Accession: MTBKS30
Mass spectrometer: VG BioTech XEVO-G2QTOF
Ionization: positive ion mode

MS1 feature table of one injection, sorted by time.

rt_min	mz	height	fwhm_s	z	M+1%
13.06	114.970	1.2e2	7	-	-
13.10	126.975	2.8e2	7	-	-
13.11	223.990	2.2e2	11	-	-
13.11	241.882	2.2e2	4	-	-
13.12	154.966	3.7e2	8	-	-
13.12	159.960	2.4e2	6	-	-
13.12	287.882	1.4e2	4	-	-
13.13	183.986	3.3e2	15	-	-
13.13	147.970	1.8e2	13	-	-
13.13	168.000	1.3e2	7	-	-
13.13	138.480	1.3e2	14	-	-
13.13	303.884	1.2e2	17	-	-
13.14	96.959	2.9e2	7	-	-
13.15	126.967	3.0e2	6	-	-
13.15	110.517	2.4e2	3	-	-
13.15	128.971	2.1e2	13	-	-
13.15	157.999	1.2e2	4	-	-
13.15	126.954	1.2e2	4	-	-
13.16	97.968	2.1e2	9	-	-
13.16	183.994	1.5e2	7	-	-
13.16	145.930	1.3e2	8	-	-
13.16	111.968	1.2e2	4	-	-
13.16	155.973	1.2e2	4	-	-
13.16	170.977	1.1e2	3	-	-
13.17	169.963	2.7e2	7	-	-
13.18	241.884	1.9e2	16	-	-
13.18	234.947	1.6e2	11	-	-
13.19	156.966	3.3e2	10	-	-
13.19	126.972	1.6e2	9	-	-
13.19	158.004	1.6e2	8	-	-
13.19	208.940	1.5e2	5	-	-
13.20	183.968	1.9e2	4	-	-
13.20	112.955	1.5e2	7	-	-
13.23	258.886	3.3e2	7	-	-
13.24	141.983	1.2e2	20	-	-
13.24	303.879	1.2e2	6	-	-
13.24	109.022	1.2e2	4	-	-
13.24	193.926	1.1e2	2	-	-
13.25	143.962	2.7e2	3	-	-
13.25	184.959	1.9e2	9	-	-
13.25	131.966	1.5e2	14	-	-
13.25	149.934	1.2e2	12	-	-
13.25	157.999	1.1e2	6	-	-
13.26	96.961	3.3e2	8	-	-
13.26	154.968	2.8e2	2	-	-
13.26	145.954	1.5e2	4	-	-
13.27	140.994	2.2e2	2	-	-
13.27	128.969	1.5e2	3	-	-
13.28	182.958	2.3e2	5	-	-
13.28	154.963	2.1e2	6	-	-
13.28	188.960	1.3e2	2	-	-
13.28	142.968	1.1e2	3	-	-
13.28	156.970	2.0e2	3	-	-
13.28	275.894	1.3e2	4	-	-
13.28	114.972	1.1e2	9	-	-
13.29	276.898	1.9e2	5	-	-
13.29	193.921	1.1e2	2	-	-
13.30	258.890	2.0e2	3	-	-
13.30	172.977	1.1e2	5	-	-
13.30	180.988	1.1e2	7	-	-
13.31	236.942	1.1e2	2	-	-
13.32	117.940	1.1e2	5	-	-
13.33	169.965	2.1e2	3	-	-
13.36	128.971	1.7e2	3	-	-
13.36	115.964	1.1e2	6	-	-
13.37	140.994	1.9e2	7	-	-
13.37	112.955	1.1e2	5	-	-
13.39	147.927	1.3e2	3	-	-
13.40	275.887	1.8e2	6	-	-
13.40	131.927	1.3e2	3	-	-
13.41	186.980	3.1e2	9	-	-
13.41	156.963	1.6e2	5	-	-
13.41	161.973	1.6e2	2	-	-
13.42	137.963	1.5e2	2	-	-
13.42	236.932	1.2e2	7	-	-
13.42	160.960	1.0e2	6	-	-
13.43	135.944	3.8e2	5	-	-
13.43	187.959	1.9e2	9	-	-
13.44	258.883	2.7e2	5	-	-
13.44	89.504	2.6e2	3	-	-
13.44	140.994	1.7e2	7	-	-
13.44	141.980	1.2e2	4	-	-
13.45	183.985	2.1e2	5	-	-
13.45	180.989	2.0e2	2	-	-
13.45	145.926	1.6e2	5	-	-
13.45	114.964	1.1e2	3	-	-
13.46	145.933	1.8e2	7	-	-
13.46	139.988	1.3e2	5	-	-
13.47	202.951	2.0e2	3	-	-
13.50	100.931	1.2e2	4	-	-
13.51	97.969	4.0e2	9	-	-
13.51	154.968	2.4e2	4	-	-
13.51	169.972	1.6e2	3	-	-
13.51	158.002	1.3e2	5	-	-
13.51	182.965	2.5e2	6	-	-
13.51	89.508	1.5e2	2	-	-
13.51	140.961	1.2e2	3	-	-
13.51	112.017	1.1e2	5	-	-
13.52	117.932	2.0e2	8	-	-
13.52	153.127	1.4e2	5	-	-
